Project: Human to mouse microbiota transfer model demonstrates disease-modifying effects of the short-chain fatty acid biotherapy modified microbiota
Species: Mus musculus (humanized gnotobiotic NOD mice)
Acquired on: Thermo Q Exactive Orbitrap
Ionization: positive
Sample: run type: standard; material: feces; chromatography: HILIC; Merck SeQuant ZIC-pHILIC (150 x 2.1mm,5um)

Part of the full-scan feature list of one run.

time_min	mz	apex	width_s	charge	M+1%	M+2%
18.75	278.8635	1.8e5	21	-	-	-
18.75	202.9979	1.2e5	33	-	-	-
18.75	491.8159	1.1e5	18	-	-	-
18.77	341.8616	2.2e5	34	-	-	-
18.77	292.9422	2.1e5	22	-	-	-
18.77	377.8819	1.3e5	15	-	-	-
18.77	524.7677	1.1e5	17	-	-	-
18.77	149.1177	1.1e5	54	-	-	-
18.77	556.7105	9.5e4	12	-	-	-
18.78	376.8209	1.5e5	20	-	-	-
18.78	212.0680	1.4e5	15	-	-	-
18.78	318.8451	1.3e5	77	-	-	-
18.78	133.0281	1.2e5	19	-	-	-
18.78	453.2919	1.1e5	5	-	-	-
18.78	183.9657	1.1e5	31	-	-	-
18.78	313.1762	1.0e5	16	-	-	-
18.78	144.9343	1.0e5	29	-	-	-
18.78	371.8652	1.0e5	14	-	-	-
18.80	340.3298	2.0e5	11	-	-	-
18.80	88.0758	1.9e5	63	-	-	-
18.80	212.1299	1.8e5	19	-	-	-
18.80	158.9129	1.5e5	30	-	-	-
18.80	300.8345	1.4e5	33	-	-	-
18.80	340.1787	1.4e5	11	-	-	-
18.80	212.0559	1.2e5	11	-	-	-
18.80	584.7005	1.0e5	24	-	-	-
18.80	235.9512	9.6e4	15	-	-	-
18.80	126.0553	9.6e4	142	-	-	-
18.80	546.7488	9.0e4	25	-	-	-
18.80	417.8477	8.9e4	25	-	-	-
18.81	284.8700	5.2e5	50	-	-	-
18.81	340.8278	3.4e5	45	-	-	-
18.81	180.8950	2.6e5	62	-	-	-
18.81	257.9328	2.4e5	24	-	-	-
18.81	240.9063	1.5e5	23	-	-	-
18.83	382.8382	3.4e5	19	-	-	-
18.83	297.8982	2.9e5	27	-	-	-
18.83	252.9777	1.1e5	20	-	-	-
18.86	562.7165	1.5e5	23	-	-	-
18.86	177.9487	1.5e5	32	-	-	-
18.88	217.9412	2.0e5	44	-	-	-
18.88	453.4103	1.3e5	37	-	-	-
18.88	332.2585	9.2e4	12	-	-	-
18.89	240.9572	3.4e5	43	-	-	-
18.89	212.1346	1.3e5	9	-	-	-
18.89	212.1228	1.2e5	10	-	-	-
18.89	375.8371	1.1e5	38	-	-	-
18.89	227.1392	1.1e5	15	-	-	-
18.91	239.9230	3.3e5	103	-	-	-
18.91	374.8030	9.3e4	41	-	-	-
18.92	380.8201	1.4e5	37	-	-	-
18.94	340.8050	1.3e5	18	-	-	-
18.94	506.7492	1.1e5	13	-	-	-
18.96	240.1323	9.8e4	58	-	-	-
18.96	340.9038	9.4e4	63	-	-	-
18.97	254.8629	1.1e5	70	-	-	-
18.97	448.7855	1.0e5	9	-	-	-
19.00	264.8684	1.2e5	77	-	-	-
19.04	362.2414	1.0e5	12	-	-	-
19.05	198.1131	1.6e5	80	-	-	-
19.05	227.1994	1.2e5	123	-	-	-
19.05	226.1805	9.0e4	68	-	-	-
19.08	340.3270	1.8e5	14	-	-	-
19.08	453.2784	1.5e5	40	-	-	-
19.10	285.2415	4.8e5	309	-	-	-
19.10	238.8890	4.2e5	144	-	-	-
19.10	222.9115	1.0e5	93	-	-	-
19.12	212.0685	1.2e5	26	-	-	-
19.15	446.7916	1.1e5	64	-	-	-
19.21	270.8854	3.4e5	104	-	-	-
19.21	512.7661	1.1e5	41	-	-	-
19.21	216.9072	1.0e5	57	-	-	-
19.21	156.1388	9.2e4	38	-	-	-
19.23	304.8605	4.7e5	157	-	-	-
19.23	212.0569	1.0e5	13	-	-	-
19.23	404.8094	9.5e4	13	-	-	-
19.26	340.8051	1.2e5	5	-	-	-
19.28	310.8774	1.9e5	65	-	-	-
19.28	162.0554	1.2e5	104	-	-	-
19.28	111.0395	1.1e5	39	-	-	-
19.29	340.1927	2.0e5	13	2	30	-
19.29	340.3385	1.8e5	6	-	-	-
19.31	119.0818	2.5e5	115	-	-	-
19.31	344.8534	1.6e5	76	-	-	-
19.34	250.8925	1.1e5	96	-	-	-
19.36	207.0591	1.3e5	19	-	-	-
19.36	166.1080	1.1e5	56	-	-	-
19.36	326.8523	9.1e4	97	-	-	-
19.39	142.1230	1.0e5	29	-	-	-
19.41	234.9182	3.4e5	103	-	-	-
19.41	85.0640	1.6e5	430	-	-	-
19.41	332.1638	8.9e4	39	-	-	-
19.42	462.3509	2.1e5	5	-	-	-
19.44	218.0221	9.1e4	34	-	-	-
19.47	340.2042	1.9e5	49	-	-	-
19.50	296.9186	1.3e5	65	-	-	-
19.50	340.1799	1.1e5	9	-	-	-
19.50	146.0604	1.1e5	6	-	-	-
19.50	180.0662	9.5e4	114	-	-	-
19.50	172.1702	9.5e4	75	-	-	-
19.52	168.9466	4.2e5	136	-	-	-
19.52	165.0745	3.1e5	130	-	-	-
19.52	180.0449	2.4e5	127	-	-	-
19.52	370.8326	1.3e5	81	-	-	-
19.52	348.2575	1.1e5	52	-	-	-
19.53	213.1782	1.6e5	21	-	-	-
19.53	476.7976	1.5e5	70	-	-	-
19.53	199.1284	1.4e5	5	-	-	-
19.53	340.7186	1.4e5	11	-	-	-
19.53	132.9651	8.9e4	39	-	-	-
19.55	274.9107	1.5e5	91	-	-	-
19.55	184.9207	1.4e5	62	-	-	-
19.55	320.8346	1.3e5	44	-	-	-
19.55	101.0711	1.2e5	45	-	-	-
19.57	96.9574	5.3e5	7	-	-	-
19.57	340.2264	2.8e5	176	-	-	-
19.61	598.0698	2.8e5	14	-	-	-
19.65	212.0573	2.0e5	7	-	-	-
19.66	212.1123	2.1e5	25	-	-	-
19.66	454.8145	1.0e5	11	-	-	-
19.68	144.9278	4.9e5	140	-	-	-
19.68	340.3382	1.7e5	10	-	-	-
19.68	212.1344	1.2e5	10	-	-	-
19.71	355.2234	1.6e5	71	-	-	-
19.71	359.7354	9.4e4	36	-	-	-
19.71	474.8065	9.1e4	53	-	-	-
19.74	340.8049	1.3e5	20	-	-	-
19.76	340.1919	1.9e5	13	-	-	-
19.76	352.8765	1.1e5	40	-	-	-
19.77	89.0711	4.9e5	33	-	-	-
19.77	453.2917	8.9e4	11	-	-	-
19.81	96.9575	5.7e5	19	-	-	-
19.81	209.0693	1.1e5	70	-	-	-
19.81	227.1525	1.0e5	18	-	-	-
19.82	340.2942	2.5e5	38	-	-	-
19.82	212.1296	2.3e5	8	-	-	-
19.82	307.2132	1.7e5	35	-	-	-
19.82	202.0480	9.0e4	72	-	-	-
19.82	290.9056	9.0e4	47	-	-	-
19.85	340.2042	2.1e5	12	-	-	-
19.85	212.0683	1.7e5	16	-	-	-
19.87	89.0711	4.5e5	6	-	-	-
19.89	340.3160	1.9e5	39	-	-	-
19.89	203.1073	1.6e5	62	-	-	-
19.89	212.1232	1.5e5	21	-	-	-
19.89	334.8660	1.4e5	18	-	-	-
19.89	86.0602	9.7e4	30	-	-	-
19.90	340.7182	1.4e5	21	-	-	-
19.90	318.9004	1.1e5	88	-	-	-
19.98	115.1232	2.8e5	84	-	-	-
19.98	203.9563	2.4e5	197	-	-	-
20.00	374.8580	1.9e5	100	-	-	-
20.00	111.0395	9.5e4	16	-	-	-
20.01	340.3405	1.1e5	7	-	-	-
20.01	212.1352	1.0e5	5	-	-	-
20.03	340.1912	2.3e5	7	-	-	-
20.03	212.0620	1.8e5	9	-	-	-
20.03	453.4102	1.4e5	105	-	-	-
20.03	235.1181	1.4e5	88	-	-	-
20.03	372.2501	1.4e5	126	-	-	-
20.08	453.2782	1.4e5	52	-	-	-
20.08	452.3589	1.3e5	13	-	-	-
20.09	340.2045	1.4e5	14	-	-	-
20.11	576.7458	1.0e5	46	-	-	-
20.13	308.8863	2.5e5	190	-	-	-
20.13	312.8827	9.5e4	32	-	-	-
20.13	292.9091	9.2e4	70	-	-	-
20.14	702.4961	1.1e5	43	-	-	-
20.14	299.7131	9.2e4	43	-	-	-
20.16	89.0711	5.9e5	12	-	-	-
20.17	126.0552	9.7e4	36	-	-	-
20.17	183.1023	9.6e4	129	-	-	-
20.19	208.1338	1.3e5	62	-	-	-
20.21	413.2884	2.4e5	65	-	-	-
20.21	474.8056	1.1e5	11	-	-	-
20.21	227.1525	9.1e4	18	-	-	-
20.22	218.8960	2.4e5	280	-	-	-
20.22	340.7185	1.2e5	40	-	-	-
20.25	226.9370	1.0e5	160	-	-	-
20.29	340.1900	2.2e5	4	2	50	-
20.29	146.0815	1.1e5	37	-	-	-
20.29	227.1392	9.3e4	22	-	-	-
20.29	453.2917	8.9e4	14	-	-	-
20.30	170.1180	2.9e5	467	-	-	-
20.30	212.1232	1.4e5	16	-	-	-
20.30	413.7915	1.3e5	62	-	-	-
20.32	224.1861	1.0e5	24	-	-	-
20.37	212.0789	2.3e5	9	-	-	-
20.37	352.2536	1.9e5	59	-	-	-
20.37	340.8050	1.2e5	8	-	-	-
20.37	312.2177	1.2e5	12	-	-	-
20.41	212.0563	1.2e5	20	-	-	-
20.41	193.0956	1.1e5	34	-	-	-
20.41	510.7717	9.2e4	36	-	-	-
20.45	359.2346	2.4e5	69	-	-	-
20.54	198.1215	9.7e4	31	-	-	-
20.61	212.1296	1.9e5	11	-	-	-
20.61	340.3283	1.8e5	5	-	-	-
20.64	470.7818	9.8e4	62	-	-	-
20.67	453.2783	9.8e4	12	-	-	-
